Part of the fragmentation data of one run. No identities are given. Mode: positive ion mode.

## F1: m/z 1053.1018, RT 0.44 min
Peak;peak_mz;INTENSITY
1;121.062;21
2;131.116;20
3;132.099;34
4;136.060;149
5;138.092;21
6;174.040;17
7;190.011;49
8;192.015;23
9;220.034;21
10;266.047;36
11;282.049;22
12;921.901;32
13;922.009;999
14;923.008;205
15;924.002;31

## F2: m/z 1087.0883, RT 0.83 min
Peak;peak_mz;INTENSITY
1;75.070;57
2;120.076;40
3;165.102;108
4;166.085;245
5;306.054;42
6;594.110;56
7;818.837;41
8;898.838;80
9;922.005;999
10;922.128;60
11;923.009;230
12;943.995;42

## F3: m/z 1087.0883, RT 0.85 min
Peak;peak_mz;INTENSITY
1;120.080;111
2;166.084;188
3;170.043;59
4;301.140;52
5;306.088;36
6;715.301;39
7;922.008;999
8;923.009;267
9;924.020;54
10;925.024;43
11;958.307;50

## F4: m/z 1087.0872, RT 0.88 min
Peak;peak_mz;INTENSITY
1;120.080;79
2;121.076;51
3;165.097;94
4;166.084;282
5;167.095;92
6;241.995;35
7;243.044;51
8;306.074;53
9;662.400;48
10;920.929;32
11;921.832;37
12;922.008;999
13;923.009;396
14;923.127;38
15;924.011;78

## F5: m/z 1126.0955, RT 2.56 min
Peak;peak_mz;INTENSITY
1;146.055;103
2;188.069;664
3;189.070;125
4;190.070;39
5;204.236;35
6;205.096;999
7;206.101;188
8;244.052;38
9;255.131;38
10;408.171;41
11;814.523;41
12;860.955;39
13;882.217;36
14;902.035;49
15;913.558;45
16;922.004;173
17;923.002;72
18;924.016;38

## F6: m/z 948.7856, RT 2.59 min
Peak;peak_mz;INTENSITY
1;138.052;119
2;141.015;228
3;150.035;124
4;168.070;126
5;222.095;117
6;243.055;185
7;344.107;232
8;362.106;468
9;380.117;999
10;380.199;111
11;556.136;121
12;593.176;119
13;741.217;307
14;742.218;211
15;759.223;239
16;777.242;281
17;849.162;115
18;944.991;143

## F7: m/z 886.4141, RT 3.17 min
Peak;peak_mz;INTENSITY
1;169.096;151
2;183.143;149
3;186.082;147
4;216.088;144
5;227.103;160
6;340.183;474
7;357.203;147
8;399.149;406
9;472.239;944
10;473.247;367
11;475.719;149
12;552.191;174
13;626.322;192
14;701.179;176
15;737.369;192
16;754.367;367
17;755.362;277
18;886.410;999

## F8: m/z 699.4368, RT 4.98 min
Peak;peak_mz;INTENSITY
1;138.049;183
2;140.068;165
3;296.176;163
4;300.854;146
5;337.766;163
6;353.226;204
7;367.177;217
8;369.195;999
9;369.261;150
10;369.380;161
11;370.198;234
12;370.234;249
13;371.203;191
14;371.234;146
15;387.203;333
16;388.210;157
17;561.050;157
18;699.431;210

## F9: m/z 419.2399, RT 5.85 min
Peak;peak_mz;INTENSITY
1;85.100;208
2;107.083;121
3;120.085;133
4;142.039;179
5;149.022;118
6;191.072;106
7;202.102;159
8;218.928;145
9;233.110;162
10;237.088;118
11;248.971;147
12;255.125;104
13;305.110;104
14;310.085;145
15;318.161;123
16;325.186;135
17;360.143;109
18;419.240;999

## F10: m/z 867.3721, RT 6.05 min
Peak;peak_mz;INTENSITY
1;134.995;22
2;184.064;21
3;238.142;20
4;290.131;25
5;307.677;20
6;339.917;25
7;360.136;20
8;373.118;23
9;415.983;21
10;437.202;42
11;444.419;20
12;453.167;999
13;454.169;329
14;455.169;140
15;456.164;49
16;734.069;27
17;799.053;20
18;857.104;20

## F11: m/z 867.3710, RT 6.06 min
Peak;peak_mz;INTENSITY
1;270.865;14
2;305.766;15
3;348.125;14
4;394.429;16
5;404.680;13
6;433.972;14
7;437.193;57
8;438.189;21
9;453.168;999
10;453.547;15
11;454.172;357
12;455.168;157
13;455.220;24
14;456.172;19
15;499.002;16
16;718.785;14
17;725.596;15
18;820.805;15

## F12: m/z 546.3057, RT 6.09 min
Peak;peak_mz;INTENSITY
1;59.059;143
2;119.083;999
3;124.988;135
4;130.100;139
5;131.156;132
6;135.077;435
7;143.000;284
8;182.945;192
9;185.012;186
10;218.035;137
11;259.063;154
12;281.138;228
13;296.929;132
14;425.254;149
15;437.190;341
16;437.274;190
17;489.137;141
18;511.284;132

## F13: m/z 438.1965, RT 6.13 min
Peak;peak_mz;INTENSITY
1;70.053;57
2;119.082;83
3;120.090;99
4;121.105;64
5;124.935;63
6;129.054;46
7;132.986;67
8;137.179;53
9;161.092;46
10;202.114;58
11;216.112;48
12;234.968;51
13;242.115;49
14;258.035;53
15;267.213;80
16;303.117;415
17;337.117;56
18;438.197;999

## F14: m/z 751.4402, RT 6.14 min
Peak;peak_mz;INTENSITY
1;119.082;61
2;156.187;56
3;335.215;73
4;337.196;58
5;337.234;191
6;365.167;43
7;404.165;55
8;427.293;50
9;436.041;45
10;437.193;999
11;438.196;500
12;439.203;109
13;440.806;59
14;440.940;56
15;454.170;50
16;457.157;46
17;489.149;50
18;689.000;47

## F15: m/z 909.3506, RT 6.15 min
Peak;peak_mz;INTENSITY
1;119.077;123
2;184.067;143
3;211.030;121
4;311.257;138
5;325.678;123
6;437.192;999
7;491.133;119
8;492.148;130
9;495.124;116
10;495.155;217
11;495.394;138
12;513.101;125
13;515.310;123
14;521.878;116
15;584.782;121
16;597.274;140
17;738.914;132
18;739.282;130

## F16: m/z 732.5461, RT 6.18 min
Peak;peak_mz;INTENSITY
1;117.086;269
2;150.876;142
3;175.131;209
4;213.082;118
5;233.176;301
6;234.177;155
7;292.224;144
8;316.177;142
9;317.167;131
10;337.274;136
11;339.181;125
12;357.197;121
13;417.216;134
14;437.195;999
15;516.877;159
16;596.866;123
17;625.992;123
18;654.997;123

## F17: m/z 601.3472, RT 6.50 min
Peak;peak_mz;INTENSITY
1;177.114;19
2;197.143;19
3;219.173;25
4;242.236;19
5;250.102;23
6;278.986;21
7;282.280;31
8;283.281;29
9;301.175;37
10;301.206;19
11;322.269;103
12;323.158;999
13;323.270;81
14;324.162;197
15;325.169;42
16;339.139;21
17;339.286;43
18;420.157;24

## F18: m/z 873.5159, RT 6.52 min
Peak;peak_mz;INTENSITY
1;168.040;34
2;184.067;40
3;219.788;39
4;227.193;38
5;282.271;36
6;317.143;86
7;335.152;148
8;336.153;77
9;353.168;165
10;539.271;85
11;541.266;52
12;593.084;40
13;593.341;41
14;595.329;999
15;596.333;286
16;597.343;71
17;614.324;43
18;688.624;37

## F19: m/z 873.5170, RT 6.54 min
Peak;peak_mz;INTENSITY
1;335.154;294
2;353.156;122
3;354.159;118
4;377.937;118
5;537.478;149
6;539.270;157
7;542.331;149
8;548.265;120
9;553.126;118
10;559.164;110
11;570.245;116
12;595.264;114
13;595.329;999
14;596.334;363
15;675.634;124
16;689.746;147
17;725.553;116
18;743.292;143

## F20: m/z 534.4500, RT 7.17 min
Peak;peak_mz;INTENSITY
1;51.952;95
2;97.947;100
3;133.089;100
4;149.094;132
5;173.129;83
6;195.013;96
7;198.107;95
8;216.137;82
9;220.104;90
10;225.185;89
11;242.283;999
12;243.289;278
13;244.288;82
14;247.205;90
15;294.925;92
16;312.189;93
17;458.305;106
18;473.165;86

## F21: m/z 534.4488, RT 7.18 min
Peak;peak_mz;INTENSITY
1;101.070;94
2;104.104;178
3;130.061;100
4;182.995;90
5;184.074;85
6;235.124;88
7;236.021;82
8;242.283;999
9;243.284;219
10;255.138;100
11;264.277;162
12;281.992;90
13;305.172;82
14;334.948;99
15;393.309;96
16;472.270;104
17;473.299;81
18;532.343;100

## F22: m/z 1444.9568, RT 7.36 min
Peak;peak_mz;INTENSITY
1;204.079;91
2;216.070;100
3;278.319;91
4;341.341;103
5;482.322;999
6;482.404;162
7;483.327;808
8;484.335;115
9;504.314;97
10;524.361;116
11;542.268;84
12;686.393;95
13;963.648;407
14;963.730;103
15;964.635;354
16;965.659;126
17;965.787;87
18;966.628;94

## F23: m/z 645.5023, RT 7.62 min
Peak;peak_mz;INTENSITY
1;85.095;148
2;102.064;163
3;133.082;272
4;221.140;137
5;233.031;137
6;264.269;131
7;320.222;161
8;341.204;257
9;342.212;137
10;343.219;213
11;345.238;999
12;346.244;344
13;348.249;229
14;349.270;185
15;353.281;159
16;509.335;126
17;515.157;141
18;591.483;131

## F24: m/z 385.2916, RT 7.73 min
Peak;peak_mz;INTENSITY
1;94.061;104
2;95.084;122
3;96.089;129
4;109.060;254
5;109.098;100
6;110.065;100
7;112.070;100
8;121.101;112
9;122.054;95
10;181.048;132
11;209.077;102
12;243.196;97
13;261.213;102
14;267.128;105
15;324.325;443
16;325.331;127
17;348.214;92
18;385.294;999

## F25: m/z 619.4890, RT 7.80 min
Peak;peak_mz;INTENSITY
1;90.049;107
2;120.068;123
3;131.086;102
4;133.097;135
5;160.122;92
6;164.914;108
7;165.098;90
8;175.054;92
9;184.072;319
10;265.280;97
11;300.361;93
12;301.257;90
13;314.310;105
14;321.240;999
15;322.240;385
16;323.242;162
17;393.380;98
18;443.318;92

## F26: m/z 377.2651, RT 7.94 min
Peak;peak_mz;INTENSITY
1;105.099;388
2;143.084;914
3;143.128;291
4;162.110;472
5;181.038;345
6;182.083;999
7;195.088;315
8;204.179;279
9;205.072;388
10;211.117;321
11;214.105;309
12;251.150;315
13;258.186;315
14;264.119;351
15;265.251;363
16;318.156;297
17;343.287;339
18;362.195;339

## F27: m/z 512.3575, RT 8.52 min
Peak;peak_mz;INTENSITY
1;99.041;364
2;109.024;177
3;127.037;202
4;144.065;261
5;182.078;237
6;200.126;999
7;210.076;179
8;238.141;833
9;239.146;302
10;266.135;300
11;284.150;165
12;294.204;243
13;322.199;179
14;340.218;157
15;382.224;156
16;396.278;142
17;411.294;136
18;438.293;121

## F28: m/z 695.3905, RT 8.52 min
Peak;peak_mz;INTENSITY
1;105.064;171
2;117.088;141
3;135.111;152
4;162.032;185
5;184.075;183
6;185.069;145
7;204.086;164
8;236.155;138
9;299.126;185
10;325.220;239
11;340.215;155
12;383.663;164
13;398.284;152
14;446.035;148
15;497.264;138
16;551.496;143
17;552.505;244
18;695.392;999

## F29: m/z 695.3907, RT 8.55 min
Peak;peak_mz;INTENSITY
1;172.035;73
2;177.085;72
3;180.108;71
4;184.071;999
5;185.076;129
6;264.274;74
7;295.153;67
8;337.162;141
9;339.158;85
10;353.267;199
11;379.283;153
12;515.351;70
13;559.343;69
14;575.546;75
15;596.463;72
16;635.377;89
17;692.394;98
18;695.389;696

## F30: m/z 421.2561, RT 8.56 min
Peak;peak_mz;INTENSITY
1;99.041;48
2;120.079;52
3;121.024;49
4;133.101;48
5;135.124;53
6;153.054;467
7;154.056;50
8;162.105;52
9;169.086;48
10;171.136;701
11;198.043;58
12;235.060;61
13;251.128;61
14;291.118;53
15;309.130;398
16;361.238;51
17;402.249;52
18;421.255;999

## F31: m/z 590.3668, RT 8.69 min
Peak;peak_mz;INTENSITY
1;184.071;225
2;205.083;222
3;223.094;437
4;223.122;120
5;234.146;265
6;262.136;123
7;265.112;178
8;280.157;232
9;309.123;115
10;320.138;182
11;335.223;117
12;358.196;143
13;463.371;120
14;530.348;235
15;531.343;192
16;575.093;118
17;588.352;217
18;590.365;999

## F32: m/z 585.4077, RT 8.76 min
Peak;peak_mz;INTENSITY
1;147.075;149
2;184.070;249
3;191.160;149
4;216.138;185
5;232.131;193
6;234.147;372
7;244.127;183
8;249.194;159
9;253.141;211
10;260.129;237
11;262.144;864
12;278.136;181
13;280.153;999
14;298.164;179
15;336.214;201
16;354.228;312
17;397.357;149
18;421.260;253

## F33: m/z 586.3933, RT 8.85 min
Peak;peak_mz;INTENSITY
1;62.050;155
2;111.037;148
3;178.124;155
4;218.126;176
5;218.152;183
6;234.076;310
7;234.145;227
8;235.135;239
9;260.118;239
10;261.142;148
11;278.144;213
12;279.139;274
13;280.149;422
14;281.139;307
15;282.142;209
16;286.200;183
17;421.256;999
18;422.262;166

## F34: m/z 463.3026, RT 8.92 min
Peak;peak_mz;INTENSITY
1;95.072;54
2;111.073;67
3;160.049;48
4;184.073;48
5;199.048;83
6;235.243;52
7;242.146;48
8;282.052;50
9;302.204;51
10;311.132;53
11;317.150;48
12;324.279;50
13;333.162;95
14;351.177;392
15;352.177;133
16;368.865;58
17;451.868;55
18;463.302;999

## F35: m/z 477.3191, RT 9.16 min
Peak;peak_mz;INTENSITY
1;98.036;158
2;129.068;121
3;131.081;284
4;132.041;150
5;148.084;143
6;171.079;119
7;177.088;147
8;218.144;158
9;309.276;128
10;348.151;126
11;356.283;167
12;363.177;189
13;365.189;347
14;366.192;206
15;367.206;145
16;434.328;134
17;435.335;132
18;477.315;999

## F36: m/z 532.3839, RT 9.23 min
Peak;peak_mz;INTENSITY
1;64.061;166
2;147.040;258
3;149.058;413
4;155.847;166
5;165.055;169
6;167.070;244
7;168.076;244
8;193.047;900
9;195.063;619
10;196.067;286
11;204.131;190
12;211.057;370
13;213.074;999
14;214.081;267
15;229.072;237
16;267.120;209
17;269.135;356
18;307.183;192

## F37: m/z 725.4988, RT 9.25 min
Peak;peak_mz;INTENSITY
1;84.908;151
2;120.965;240
3;184.073;999
4;185.073;236
5;186.079;307
6;267.115;159
7;328.154;199
8;346.165;279
9;364.177;441
10;545.469;167
11;587.464;191
12;603.533;173
13;605.540;177
14;666.476;214
15;668.490;189
16;669.448;149
17;685.432;441
18;721.419;155

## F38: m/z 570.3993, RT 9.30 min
Peak;peak_mz;INTENSITY
1;120.101;51
2;121.062;74
3;133.082;88
4;145.092;52
5;205.083;280
6;218.150;79
7;223.099;103
8;233.084;81
9;234.143;53
10;238.108;66
11;251.090;999
12;252.095;200
13;253.097;79
14;269.100;226
15;348.151;63
16;381.223;72
17;460.268;94
18;568.486;55

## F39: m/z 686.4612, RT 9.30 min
Peak;peak_mz;INTENSITY
1;107.048;187
2;141.946;175
3;161.119;219
4;184.072;324
5;219.174;628
6;277.967;199
7;279.122;999
8;280.126;359
9;291.118;181
10;318.170;210
11;335.178;298
12;335.206;175
13;339.284;190
14;384.313;175
15;445.182;657
16;455.348;204
17;558.313;202
18;570.621;204

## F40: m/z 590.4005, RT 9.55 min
Peak;peak_mz;INTENSITY
1;81.067;58
2;127.077;63
3;171.061;75
4;181.050;61
5;191.149;65
6;199.056;60
7;210.079;68
8;251.254;63
9;256.028;61
10;265.179;65
11;310.308;58
12;311.304;58
13;366.153;63
14;424.659;64
15;478.277;230
16;479.297;68
17;588.396;74
18;590.400;999

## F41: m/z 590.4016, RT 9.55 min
Peak;peak_mz;INTENSITY
1;102.066;117
2;115.106;114
3;146.093;94
4;154.095;88
5;184.071;161
6;189.088;95
7;265.137;88
8;279.172;90
9;311.283;96
10;366.150;128
11;478.276;276
12;479.273;143
13;480.263;125
14;587.397;98
15;587.411;131
16;587.565;110
17;588.569;128
18;590.402;999

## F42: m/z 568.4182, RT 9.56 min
Peak;peak_mz;INTENSITY
1;126.050;270
2;144.061;310
3;179.071;355
4;181.049;329
5;181.085;402
6;182.079;244
7;191.072;225
8;200.127;495
9;210.076;263
10;228.084;320
11;238.144;237
12;253.068;999
13;256.189;490
14;266.137;227
15;284.145;436
16;294.203;646
17;295.208;234
18;322.203;346

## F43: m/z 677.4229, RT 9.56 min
Peak;peak_mz;INTENSITY
1;163.111;110
2;279.085;96
3;280.088;158
4;459.378;90
5;496.266;98
6;505.278;286
7;506.282;128
8;551.326;95
9;565.303;88
10;566.303;110
11;607.377;152
12;617.400;159
13;618.399;142
14;674.449;138
15;674.671;97
16;675.411;87
17;675.453;105
18;677.421;999

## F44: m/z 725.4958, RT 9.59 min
Peak;peak_mz;INTENSITY
1;146.979;190
2;184.071;257
3;260.161;215
4;300.158;191
5;306.170;512
6;318.170;264
7;328.157;221
8;346.163;999
9;347.169;299
10;364.175;305
11;366.191;307
12;367.205;202
13;420.236;208
14;542.492;285
15;663.504;158
16;666.484;190
17;685.436;233
18;686.439;154

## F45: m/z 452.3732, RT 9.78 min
Peak;peak_mz;INTENSITY
1;95.083;76
2;125.058;119
3;136.110;242
4;150.088;115
5;153.052;85
6;164.103;102
7;165.094;70
8;168.102;170
9;182.116;112
10;189.014;126
11;210.112;146
12;264.277;74
13;301.140;535
14;302.878;71
15;394.344;86
16;413.266;999
17;414.270;155
18;450.411;113

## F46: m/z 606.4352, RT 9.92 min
Peak;peak_mz;INTENSITY
1;149.094;203
2;217.118;200
3;235.133;241
4;236.134;162
5;258.146;370
6;276.158;999
7;294.166;154
8;304.155;131
9;322.164;450
10;323.165;171
11;336.182;565
12;337.185;224
13;383.192;143
14;434.286;350
15;435.290;187
16;436.292;126
17;604.414;236
18;606.432;398

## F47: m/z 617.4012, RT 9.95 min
Peak;peak_mz;INTENSITY
1;87.048;76
2;137.131;69
3;154.164;78
4;183.103;83
5;193.194;72
6;234.086;71
7;261.077;115
8;340.259;77
9;393.155;120
10;401.396;75
11;424.295;70
12;448.292;71
13;449.208;80
14;505.271;367
15;506.287;85
16;561.338;75
17;615.571;144
18;617.403;999

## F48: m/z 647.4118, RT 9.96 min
Peak;peak_mz;INTENSITY
1;91.049;129
2;123.128;130
3;157.090;152
4;192.101;141
5;235.132;270
6;236.132;189
7;259.209;132
8;263.127;219
9;264.268;196
10;281.137;384
11;333.201;141
12;391.246;182
13;475.272;310
14;538.330;220
15;587.385;353
16;588.392;167
17;645.473;312
18;647.411;999

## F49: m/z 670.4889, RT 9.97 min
Peak;peak_mz;INTENSITY
1;200.093;232
2;211.060;263
3;228.085;241
4;235.095;512
5;251.093;234
6;279.084;999
7;280.090;224
8;284.154;287
9;297.096;331
10;302.163;231
11;353.160;290
12;354.161;229
13;386.215;283
14;396.275;274
15;452.347;281
16;498.342;374
17;610.468;330
18;611.465;357

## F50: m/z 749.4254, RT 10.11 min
Peak;peak_mz;INTENSITY
1;184.071;999
2;185.073;112
3;233.226;76
4;332.200;69
5;377.423;81
6;415.179;301
7;416.188;113
8;471.233;247
9;527.300;171
10;563.225;127
11;604.530;77
12;605.542;174
13;666.505;72
14;686.469;80
15;722.702;70
16;731.416;70
17;746.512;98
18;747.490;71

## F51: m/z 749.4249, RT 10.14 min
Peak;peak_mz;INTENSITY
1;117.083;61
2;173.027;61
3;184.071;999
4;185.075;92
5;209.163;61
6;214.155;61
7;375.183;73
8;377.257;58
9;408.249;65
10;415.177;60
11;471.233;139
12;490.350;59
13;527.299;195
14;542.497;64
15;604.537;65
16;605.531;71
17;686.484;84
18;747.487;61

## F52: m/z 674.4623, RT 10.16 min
Peak;peak_mz;INTENSITY
1;146.982;284
2;182.077;231
3;237.071;324
4;239.090;406
5;239.232;160
6;255.109;160
7;276.123;202
8;294.132;810
9;295.138;261
10;322.197;189
11;335.217;500
12;336.223;177
13;382.230;172
14;391.278;183
15;421.256;961
16;671.477;467
17;672.483;433
18;674.459;999

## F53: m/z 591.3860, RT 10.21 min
Peak;peak_mz;INTENSITY
1;149.058;137
2;165.052;196
3;193.047;135
4;195.063;223
5;211.059;294
6;212.063;140
7;213.076;380
8;335.222;154
9;367.138;100
10;375.248;99
11;391.279;89
12;419.245;123
13;420.235;218
14;479.261;460
15;481.276;171
16;531.368;184
17;588.555;121
18;591.385;999

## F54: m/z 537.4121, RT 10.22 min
Peak;peak_mz;INTENSITY
1;208.132;162
2;234.174;156
3;252.275;125
4;255.155;292
5;257.208;145
6;264.274;173
7;265.257;151
8;273.166;132
9;282.276;327
10;282.336;125
11;296.902;151
12;299.313;160
13;379.338;127
14;500.909;125
15;529.051;127
16;535.306;125
17;535.391;314
18;537.412;999

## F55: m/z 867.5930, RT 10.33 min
Peak;peak_mz;INTENSITY
1;101.068;106
2;305.367;102
3;326.174;121
4;372.174;337
5;390.192;999
6;391.194;379
7;392.191;125
8;432.199;232
9;446.254;436
10;447.257;115
11;451.223;119
12;465.271;107
13;502.314;143
14;680.449;193
15;725.537;115
16;864.547;109
17;865.625;98
18;867.583;102

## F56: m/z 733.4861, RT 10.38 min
Peak;peak_mz;INTENSITY
1;133.080;72
2;154.097;45
3;184.071;999
4;185.070;98
5;220.062;44
6;449.229;46
7;496.332;52
8;561.341;61
9;562.347;73
10;589.522;48
11;590.511;66
12;591.525;70
13;622.358;52
14;667.305;47
15;673.463;76
16;730.525;84
17;731.519;86
18;733.483;662

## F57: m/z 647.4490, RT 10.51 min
Peak;peak_mz;INTENSITY
1;115.074;26
2;184.073;63
3;209.078;47
4;236.057;41
5;236.144;28
6;255.312;28
7;264.267;76
8;421.238;27
9;423.201;61
10;507.366;33
11;509.360;27
12;534.331;27
13;535.326;238
14;535.466;28
15;536.321;102
16;547.134;27
17;645.471;110
18;647.449;999

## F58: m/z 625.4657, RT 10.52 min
Peak;peak_mz;INTENSITY
1;86.090;153
2;119.088;160
3;132.100;155
4;181.047;846
5;207.064;648
6;209.077;447
7;211.058;258
8;225.076;251
9;235.058;323
10;239.053;155
11;253.070;999
12;254.075;225
13;264.269;196
14;271.086;251
15;275.075;167
16;293.170;237
17;317.231;160
18;409.340;148

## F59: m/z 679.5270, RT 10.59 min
Peak;peak_mz;INTENSITY
1;144.115;118
2;206.110;158
3;255.100;122
4;257.216;124
5;279.134;207
6;325.217;136
7;391.258;999
8;392.262;146
9;399.249;117
10;410.275;120
11;521.392;228
12;522.394;145
13;549.239;137
14;596.484;188
15;676.424;190
16;676.514;120
17;677.435;160
18;677.488;188

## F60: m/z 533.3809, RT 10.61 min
Peak;peak_mz;INTENSITY
1;122.056;124
2;143.102;149
3;172.043;135
4;266.178;253
5;280.263;133
6;281.291;171
7;281.899;149
8;282.226;124
9;282.276;999
10;299.307;283
11;309.125;133
12;378.301;208
13;421.258;131
14;453.802;126
15;474.359;149
16;531.441;128
17;531.471;124
18;533.383;235

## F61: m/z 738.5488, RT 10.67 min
Peak;peak_mz;INTENSITY
1;113.140;92
2;120.959;98
3;164.004;169
4;184.074;137
5;209.077;95
6;242.270;85
7;247.109;89
8;253.070;142
9;299.060;95
10;311.108;113
11;330.130;130
12;599.509;101
13;630.387;103
14;672.485;91
15;734.477;126
16;735.493;89
17;736.453;120
18;738.548;999

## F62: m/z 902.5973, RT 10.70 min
Peak;peak_mz;INTENSITY
1;162.014;111
2;304.108;126
3;321.136;126
4;342.172;159
5;349.131;427
6;367.146;161
7;407.194;120
8;423.205;139
9;465.217;190
10;467.187;126
11;479.255;194
12;617.505;120
13;682.504;126
14;840.564;161
15;899.599;310
16;900.584;314
17;900.670;129
18;902.596;999

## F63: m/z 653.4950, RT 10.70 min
Peak;peak_mz;INTENSITY
1;133.083;111
2;149.097;137
3;158.118;107
4;175.125;122
5;195.116;113
6;267.083;182
7;283.078;130
8;288.276;107
9;293.208;115
10;294.216;143
11;297.235;130
12;299.298;227
13;324.309;126
14;343.309;109
15;403.259;122
16;650.492;175
17;651.485;122
18;653.491;999

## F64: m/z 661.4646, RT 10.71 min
Peak;peak_mz;INTENSITY
1;87.042;154
2;173.152;175
3;269.102;177
4;278.138;255
5;316.190;156
6;324.144;326
7;336.226;212
8;440.222;259
9;492.330;168
10;547.338;168
11;549.339;183
12;550.365;318
13;552.351;519
14;553.357;168
15;601.447;193
16;658.618;179
17;659.447;357
18;661.465;999

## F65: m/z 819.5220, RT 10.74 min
Peak;peak_mz;INTENSITY
1;124.999;116
2;184.073;999
3;268.094;134
4;281.068;146
5;283.117;251
6;306.119;119
7;307.183;114
8;323.113;226
9;339.284;146
10;371.381;118
11;379.170;187
12;476.288;139
13;606.614;123
14;759.502;271
15;815.711;125
16;816.562;231
17;817.566;315
18;819.522;862

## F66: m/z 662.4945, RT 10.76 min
Peak;peak_mz;INTENSITY
1;101.069;134
2;170.152;172
3;264.269;354
4;293.209;209
5;336.172;136
6;339.289;182
7;514.363;144
8;547.317;168
9;548.355;163
10;549.339;180
11;550.371;151
12;550.456;140
13;552.354;241
14;659.355;149
15;659.453;272
16;660.479;270
17;660.647;321
18;662.492;999

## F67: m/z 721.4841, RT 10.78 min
Peak;peak_mz;INTENSITY
1;109.098;182
2;184.073;491
3;221.080;326
4;249.077;304
5;254.082;177
6;265.272;249
7;267.087;999
8;313.275;182
9;341.162;185
10;417.242;263
11;577.519;578
12;578.534;503
13;658.471;216
14;661.475;177
15;666.478;455
16;718.487;300
17;719.468;985
18;721.488;891

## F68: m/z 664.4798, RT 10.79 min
Peak;peak_mz;INTENSITY
1;133.084;92
2;154.843;92
3;279.083;155
4;293.212;153
5;311.293;121
6;339.287;205
7;367.254;113
8;372.244;97
9;398.233;130
10;550.376;98
11;552.354;139
12;553.320;103
13;553.360;103
14;554.362;107
15;631.491;100
16;661.462;97
17;662.495;823
18;664.477;999

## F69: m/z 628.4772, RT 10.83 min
Peak;peak_mz;INTENSITY
1;125.023;282
2;149.058;393
3;150.064;235
4;151.118;178
5;177.053;250
6;193.046;213
7;195.061;500
8;207.101;186
9;211.055;180
10;213.117;151
11;221.043;925
12;239.055;999
13;240.056;270
14;241.070;362
15;257.070;209
16;295.115;313
17;313.122;221
18;577.374;176

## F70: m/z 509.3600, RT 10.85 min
Peak;peak_mz;INTENSITY
1;88.073;79
2;109.098;76
3;135.115;85
4;143.081;72
5;165.166;67
6;182.888;76
7;257.270;71
8;267.089;75
9;285.110;126
10;322.350;88
11;353.243;75
12;368.353;80
13;396.374;72
14;397.234;306
15;397.324;72
16;426.201;82
17;468.227;71
18;509.360;999

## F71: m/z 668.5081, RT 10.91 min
Peak;peak_mz;INTENSITY
1;205.086;99
2;207.100;221
3;207.135;101
4;235.095;268
5;236.094;159
6;252.178;105
7;261.079;172
8;264.267;156
9;275.211;99
10;279.087;999
11;297.095;262
12;311.294;113
13;333.202;258
14;339.289;122
15;389.226;176
16;449.215;127
17;665.477;157
18;666.600;228

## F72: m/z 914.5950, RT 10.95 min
Peak;peak_mz;INTENSITY
1;118.090;216
2;123.091;164
3;268.258;157
4;323.186;179
5;351.101;283
6;378.190;206
7;420.205;169
8;474.260;191
9;721.496;162
10;801.563;162
11;815.655;162
12;854.566;176
13;856.602;326
14;857.741;159
15;876.719;174
16;911.647;234
17;912.746;162
18;914.599;999

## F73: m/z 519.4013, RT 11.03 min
Peak;peak_mz;INTENSITY
1;109.094;100
2;130.942;114
3;160.082;98
4;189.088;130
5;237.145;123
6;238.148;100
7;279.275;93
8;328.018;100
9;378.761;105
10;443.118;91
11;459.289;89
12;471.437;107
13;477.375;95
14;483.350;102
15;516.367;113
16;517.359;93
17;517.541;111
18;519.402;999

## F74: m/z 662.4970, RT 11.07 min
Peak;peak_mz;INTENSITY
1;81.067;53
2;151.070;62
3;162.133;58
4;177.088;60
5;264.273;70
6;306.205;57
7;308.186;53
8;354.184;63
9;420.303;140
10;438.239;71
11;448.296;57
12;449.337;60
13;550.370;229
14;551.373;124
15;553.379;69
16;647.839;55
17;660.653;60
18;662.496;999

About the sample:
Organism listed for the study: Homo sapiens
Acquired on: maXis
Preparation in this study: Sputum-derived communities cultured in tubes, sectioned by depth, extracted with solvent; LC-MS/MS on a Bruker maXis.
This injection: treatment: untreated; material: sputum culture section
Dataset: 3D WinCF Tubes
Repository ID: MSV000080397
